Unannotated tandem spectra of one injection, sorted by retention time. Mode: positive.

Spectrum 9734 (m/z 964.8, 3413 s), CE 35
[830.8,100]

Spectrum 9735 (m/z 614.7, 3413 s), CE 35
[371.9,34] [478.3,100] [578.4,21]

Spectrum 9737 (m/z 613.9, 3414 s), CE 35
[186.8,46] [432.6,70] [440.8,26] [521.5,43] [539.4,100]

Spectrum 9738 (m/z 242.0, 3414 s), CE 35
[194.0,36] [200.3,49] [201.0,100] [219.0,35] [224.3,48]
[225.2,47]

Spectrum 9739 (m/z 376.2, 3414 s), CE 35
[168.8,13] [171.0,17] [177.6,17] [182.8,11] [194.9,23]
[197.0,11] [199.1,17] [225.3,15] [239.3,14] [241.1,19]
[242.7,18] [284.4,21] [286.3,24] [291.2,6] [305.1,8]
[322.3,23] [323.3,19] [325.5,18] [327.3,45] [331.2,15]
[341.1,32] [357.6,6] [359.0,100]

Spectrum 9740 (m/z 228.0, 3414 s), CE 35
[186.9,100] [207.2,4] [210.3,8]

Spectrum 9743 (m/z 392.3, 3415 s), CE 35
[113.4,72] [137.1,97] [256.3,41] [329.3,100] [366.9,48]
[374.9,48]

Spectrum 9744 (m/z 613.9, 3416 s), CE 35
[340.7,100]

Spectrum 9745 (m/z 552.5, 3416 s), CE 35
[149.2,54] [266.6,40] [495.1,100] [513.1,77]

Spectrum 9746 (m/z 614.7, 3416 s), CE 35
[388.4,37] [417.3,30] [498.2,49] [544.0,93] [556.0,19]
[595.4,26] [604.6,100]

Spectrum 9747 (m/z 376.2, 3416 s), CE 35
[102.1,8] [154.7,11] [183.1,6] [242.2,23] [249.2,7]
[252.0,32] [254.6,5] [263.1,16] [303.9,12] [313.0,24]
[316.2,13] [323.0,7] [327.0,15] [334.9,9] [341.0,61]
[348.9,12] [358.2,100] [359.0,86]

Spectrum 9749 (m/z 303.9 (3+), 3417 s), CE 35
[175.1,8] [217.1,8] [225.2,5] [255.1,6] [257.0,4]
[259.7,3] [262.9,100] [268.9,5] [273.1,6] [280.9,16]
[283.5,15] [285.3,4] [286.9,9] [291.8,13] [295.2,7]

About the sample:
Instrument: LTQ-FT (Thermo Fisher Scientific)
Sample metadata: blank or medium control
Dataset: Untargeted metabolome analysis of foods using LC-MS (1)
